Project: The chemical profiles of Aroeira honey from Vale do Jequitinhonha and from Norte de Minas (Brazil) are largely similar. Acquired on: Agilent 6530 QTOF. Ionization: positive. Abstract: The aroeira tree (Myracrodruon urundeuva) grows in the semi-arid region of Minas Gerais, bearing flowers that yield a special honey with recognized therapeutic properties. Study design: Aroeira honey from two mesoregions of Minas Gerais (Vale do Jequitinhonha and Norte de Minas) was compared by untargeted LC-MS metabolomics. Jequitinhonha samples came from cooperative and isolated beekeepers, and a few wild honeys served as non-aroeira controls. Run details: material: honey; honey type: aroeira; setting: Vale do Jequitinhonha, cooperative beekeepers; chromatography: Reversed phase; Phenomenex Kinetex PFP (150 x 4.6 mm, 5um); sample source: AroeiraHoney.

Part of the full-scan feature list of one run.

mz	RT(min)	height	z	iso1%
127.036	11.58	9.9e2	-	-
257.133	11.59	2.9e3	-	-
407.122	11.59	2.3e3	-	-
459.128	11.59	2.2e3	-	-
563.288	11.59	2.1e3	-	-
325.035	11.59	1.9e3	-	-
171.100	11.59	1.9e3	-	-
505.208	11.59	1.8e3	-	-
281.134	11.59	1.4e3	-	-
641.215	11.59	1.3e3	-	-
207.137	11.59	1.1e3	-	-
371.100	11.59	1.1e3	-	-
306.996	11.59	1.1e3	-	-
337.125	11.59	1.0e3	-	-
257.191	11.59	9.6e2	-	-
185.114	11.60	3.1e3	-	-
153.021	11.60	2.4e3	-	-
283.205	11.60	2.2e3	-	-
443.159	11.60	1.7e3	-	-
251.125	11.60	1.5e3	-	-
273.167	11.60	1.4e3	-	-
313.172	11.60	1.2e3	-	-
261.102	11.60	1.1e3	-	-
311.012	11.60	1.0e3	-	-
237.108	11.60	9.9e2	-	-
144.101	11.60	9.6e2	-	-
414.269	11.61	2.0e3	-	-
547.312	11.61	1.9e3	1	50
297.111	11.61	1.7e3	-	-
405.209	11.61	1.3e3	-	-
255.211	11.61	1.2e3	-	-
339.133	11.61	1.2e3	-	-
330.124	11.61	1.2e3	-	-
419.185	11.61	1.1e3	-	-
273.220	11.61	1.0e3	-	-
239.124	11.61	9.8e2	-	-
301.211	11.62	3.7e3	1	25
241.122	11.62	2.2e3	-	-
361.115	11.62	1.8e3	-	-
281.100	11.62	1.6e3	-	-
